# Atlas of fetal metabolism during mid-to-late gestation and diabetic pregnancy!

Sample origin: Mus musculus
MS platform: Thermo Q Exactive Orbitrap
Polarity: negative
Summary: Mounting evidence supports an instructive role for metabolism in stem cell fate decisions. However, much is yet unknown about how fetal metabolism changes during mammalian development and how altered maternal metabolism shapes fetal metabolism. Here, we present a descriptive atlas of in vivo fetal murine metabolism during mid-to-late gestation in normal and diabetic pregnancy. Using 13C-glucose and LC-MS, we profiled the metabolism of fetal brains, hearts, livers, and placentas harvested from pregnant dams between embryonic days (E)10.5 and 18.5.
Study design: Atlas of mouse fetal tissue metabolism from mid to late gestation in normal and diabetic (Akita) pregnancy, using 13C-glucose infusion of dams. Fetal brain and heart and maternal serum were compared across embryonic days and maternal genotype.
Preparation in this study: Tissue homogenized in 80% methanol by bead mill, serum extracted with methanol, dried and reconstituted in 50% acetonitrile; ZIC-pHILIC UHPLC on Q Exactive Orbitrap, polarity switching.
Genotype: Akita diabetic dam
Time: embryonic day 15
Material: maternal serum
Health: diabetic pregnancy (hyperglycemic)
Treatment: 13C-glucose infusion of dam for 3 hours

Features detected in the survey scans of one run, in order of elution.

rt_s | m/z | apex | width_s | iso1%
491 | 802.2045 | 1.8e5 | 13 | 70
491 | 222.4828 | 1.4e5 | 73 | -
491 | 649.0924 | 1.1e5 | 16 | -
491 | 177.0389 | 1.1e5 | 19 | -
491 | 142.0492 | 4.7e4 | 28 | -
494 | 166.0207 | 4.9e5 | 22 | -
494 | 607.1285 | 2.9e5 | 15 | 21
494 | 182.9364 | 1.3e5 | 22 | -
494 | 115.0018 | 9.7e4 | 15 | -
494 | 281.2664 | 8.3e4 | 92 | -
494 | 182.9535 | 7.8e4 | 15 | -
494 | 300.0472 | 5.5e4 | 9 | -
494 | 236.0760 | 5.3e4 | 12 | -
494 | 166.5225 | 4.7e4 | 18 | -
494 | 135.0433 | 4.1e4 | 64 | -
494 | 118.0394 | 2.7e4 | 41 | -
494 | 164.9533 | 2.5e4 | 22 | -
497 | 177.9909 | 4.3e5 | 16 | -
497 | 667.0541 | 2.0e5 | 12 | -
497 | 669.0510 | 1.5e5 | 12 | -
497 | 115.0383 | 1.5e5 | 25 | -
497 | 176.4950 | 1.0e5 | 15 | -
497 | 671.0493 | 8.3e4 | 12 | -
497 | 98.9651 | 7.5e4 | 134 | -
497 | 861.1929 | 3.1e4 | 12 | -
497 | 257.0348 | 3.0e4 | 19 | -
497 | 342.1104 | 2.8e4 | 19 | -
500 | 183.0279 | 1.2e5 | 110 | -
500 | 463.0949 | 1.2e5 | 15 | -
500 | 505.0771 | 9.6e4 | 32 | -
500 | 263.0086 | 9.4e4 | 16 | -
500 | 103.9972 | 7.4e4 | 89 | -
500 | 483.1077 | 6.9e4 | 22 | -
500 | 374.9762 | 6.7e4 | 12 | -
500 | 254.0328 | 5.5e4 | 16 | -
500 | 194.0111 | 5.5e4 | 12 | -
500 | 485.0640 | 5.2e4 | 12 | -
500 | 547.1350 | 4.9e4 | 25 | -
500 | 185.0260 | 4.3e4 | 92 | -
500 | 129.0569 | 3.9e4 | 22 | -
500 | 516.1113 | 3.3e4 | 12 | -
500 | 95.0035 | 2.9e4 | 89 | -
500 | 163.0289 | 2.2e4 | 32 | -
500 | 397.0773 | 2.2e4 | 18 | -
503 | 229.0104 | 2.5e5 | 15 | -
503 | 363.0316 | 2.0e5 | 12 | -
503 | 381.0421 | 1.6e5 | 12 | 38
503 | 80.9731 | 1.6e5 | 12 | -
503 | 190.9465 | 8.0e4 | 15 | -
503 | 373.0633 | 7.4e4 | 12 | -
503 | 146.9798 | 5.6e4 | 29 | -
503 | 648.1963 | 4.7e4 | 18 | 62
503 | 218.0292 | 4.6e4 | 28 | -
503 | 347.1273 | 3.5e4 | 15 | -
503 | 190.9814 | 3.0e4 | 22 | -
503 | 501.1185 | 2.8e4 | 12 | -
503 | 156.1012 | 2.6e4 | 86 | -
503 | 285.9881 | 2.6e4 | 15 | -
506 | 173.4951 | 5.9e5 | 15 | 37
506 | 111.0070 | 5.2e5 | 28 | 9
506 | 190.0163 | 4.0e5 | 19 | -
506 | 294.9919 | 1.7e5 | 32 | -
506 | 372.9687 | 1.6e5 | 32 | -
506 | 197.0382 | 1.5e5 | 25 | -
506 | 255.0459 | 1.5e5 | 25 | -
506 | 341.1073 | 1.2e5 | 28 | -
506 | 190.9905 | 1.2e5 | 18 | -
506 | 115.0487 | 1.1e5 | 19 | -
506 | 147.0083 | 1.0e5 | 35 | -
506 | 260.0220 | 1.0e5 | 19 | -
506 | 337.0397 | 1.0e5 | 25 | -
506 | 365.0343 | 9.6e4 | 12 | -
506 | 404.0645 | 9.3e4 | 16 | -
506 | 191.0890 | 8.1e4 | 32 | -
506 | 83.0122 | 8.0e4 | 28 | -
506 | 191.0078 | 7.7e4 | 16 | -
506 | 355.0500 | 7.5e4 | 22 | -
506 | 191.0270 | 6.9e4 | 16 | -
506 | 662.0583 | 6.6e4 | 15 | -
506 | 369.9808 | 6.5e4 | 16 | -
506 | 129.0013 | 6.1e4 | 25 | -
506 | 327.0666 | 5.6e4 | 47 | -
506 | 116.0336 | 5.4e4 | 51 | -
506 | 425.1025 | 5.4e4 | 16 | -
506 | 386.0543 | 5.2e4 | 19 | -
506 | 293.9961 | 4.5e4 | 28 | -
506 | 217.0144 | 4.2e4 | 25 | -
506 | 400.0534 | 4.2e4 | 12 | -
506 | 147.0334 | 4.0e4 | 29 | -
506 | 209.1100 | 3.9e4 | 19 | -
506 | 182.9734 | 3.8e4 | 38 | -
506 | 408.0445 | 3.5e4 | 13 | -
506 | 129.0226 | 3.5e4 | 19 | -
506 | 129.0125 | 3.3e4 | 22 | -
506 | 389.0659 | 3.2e4 | 16 | -
506 | 146.0264 | 3.1e4 | 12 | -
506 | 129.0217 | 2.9e4 | 19 | -
509 | 165.0387 | 3.1e5 | 28 | 7
509 | 85.0278 | 2.5e5 | 35 | -
509 | 313.0027 | 1.9e5 | 28 | -
509 | 427.0511 | 1.8e5 | 16 | -
509 | 194.0283 | 1.5e5 | 25 | 21
509 | 409.0410 | 1.4e5 | 19 | -
509 | 426.0200 | 1.3e5 | 16 | -
509 | 115.0019 | 8.1e4 | 23 | -
509 | 152.0448 | 8.0e4 | 28 | -
509 | 368.9831 | 7.8e4 | 16 | -
509 | 407.0752 | 6.9e4 | 19 | -
509 | 422.0757 | 6.9e4 | 19 | -
509 | 212.0390 | 6.5e4 | 25 | -
509 | 389.9832 | 6.0e4 | 29 | -
509 | 134.0344 | 6.0e4 | 25 | -
509 | 255.0585 | 5.7e4 | 16 | -
509 | 425.0865 | 4.9e4 | 19 | -
509 | 208.0448 | 4.8e4 | 25 | -
509 | 661.0600 | 4.7e4 | 16 | -
509 | 312.0064 | 4.5e4 | 25 | -
509 | 426.0552 | 4.2e4 | 13 | -
509 | 391.0304 | 3.8e4 | 13 | -
509 | 371.9726 | 3.8e4 | 29 | -
509 | 254.2476 | 3.4e4 | 86 | -
512 | 166.0129 | 4.0e5 | 16 | -
512 | 390.9794 | 2.6e5 | 29 | 15
512 | 260.9975 | 1.4e5 | 13 | -
512 | 122.0230 | 1.2e5 | 16 | -
512 | 258.0371 | 1.1e5 | 16 | -
512 | 191.0476 | 9.5e4 | 22 | -
512 | 120.0107 | 9.5e4 | 19 | -
512 | 210.0270 | 8.2e4 | 13 | -
512 | 183.0300 | 7.9e4 | 28 | -
512 | 191.0093 | 7.5e4 | 29 | -
512 | 147.0768 | 7.1e4 | 19 | -
512 | 553.0737 | 7.1e4 | 13 | -
512 | 190.9494 | 6.9e4 | 22 | -
512 | 138.0179 | 6.7e4 | 99 | -
512 | 521.0545 | 6.6e4 | 25 | -
512 | 117.0124 | 5.3e4 | 13 | -
512 | 129.0334 | 4.9e4 | 25 | -
512 | 293.0110 | 4.9e4 | 19 | -
512 | 569.0509 | 4.3e4 | 13 | -
512 | 468.9563 | 4.2e4 | 29 | -
512 | 209.0623 | 4.1e4 | 22 | -
512 | 80.9631 | 4.1e4 | 61 | -
512 | 619.9893 | 4.0e4 | 16 | -
512 | 168.0483 | 3.9e4 | 51 | -
512 | 423.0374 | 3.8e4 | 13 | -
512 | 506.0791 | 3.8e4 | 25 | -
512 | 441.0473 | 3.6e4 | 13 | -
512 | 402.1052 | 2.8e4 | 16 | -
512 | 204.0500 | 2.6e4 | 13 | -
512 | 246.0147 | 1.7e4 | 13 | -
516 | 99.0071 | 3.4e5 | 23 | 12
516 | 135.0281 | 2.8e5 | 38 | 7
516 | 117.0311 | 1.7e5 | 16 | -
516 | 253.0487 | 1.5e5 | 16 | -
516 | 175.0231 | 1.4e5 | 16 | -
516 | 116.9838 | 1.4e5 | 16 | -
516 | 150.0382 | 1.3e5 | 38 | -
516 | 117.0046 | 1.1e5 | 13 | -
516 | 117.0132 | 1.1e5 | 13 | -
516 | 152.9788 | 1.0e5 | 23 | -
516 | 364.9830 | 8.1e4 | 29 | -
516 | 213.0001 | 7.5e4 | 23 | -
516 | 545.1730 | 7.4e4 | 19 | -
516 | 563.1836 | 6.9e4 | 19 | -
516 | 339.0551 | 6.0e4 | 23 | -
516 | 174.0502 | 5.9e4 | 16 | -
516 | 171.0395 | 5.8e4 | 16 | -
516 | 105.0361 | 5.2e4 | 32 | -
516 | 167.0640 | 5.1e4 | 44 | -
516 | 128.9789 | 3.8e4 | 25 | -
516 | 189.0500 | 3.5e4 | 13 | -
516 | 192.9713 | 3.3e4 | 16 | -
516 | 316.0334 | 3.3e4 | 19 | -
516 | 161.0074 | 2.8e4 | 26 | -
516 | 89.0411 | 2.8e4 | 92 | -
516 | 291.1196 | 2.8e4 | 19 | -
516 | 123.0467 | 2.7e4 | 19 | -
516 | 527.0586 | 2.6e4 | 23 | -
516 | 159.0646 | 1.9e4 | 51 | -
519 | 73.0279 | 4.1e5 | 16 | 11
519 | 100.9839 | 2.8e5 | 102 | -
519 | 185.0746 | 2.4e5 | 26 | -
519 | 260.9917 | 1.1e5 | 13 | -
519 | 251.0023 | 9.8e4 | 13 | -
519 | 352.1440 | 9.1e4 | 29 | -
519 | 382.9938 | 8.7e4 | 29 | -
519 | 147.0750 | 8.6e4 | 29 | -
519 | 328.9794 | 8.4e4 | 13 | -
519 | 375.1293 | 6.5e4 | 16 | -
519 | 357.1022 | 5.9e4 | 29 | -
519 | 184.9663 | 5.7e4 | 26 | -
519 | 167.0560 | 4.9e4 | 92 | -
519 | 229.0921 | 4.7e4 | 23 | -
519 | 335.1370 | 3.8e4 | 19 | -
519 | 298.0222 | 3.8e4 | 32 | -
519 | 274.0015 | 3.1e4 | 16 | -
519 | 431.1128 | 2.8e4 | 13 | -
519 | 540.1151 | 2.3e4 | 19 | -
519 | 307.0786 | 2.2e4 | 26 | -
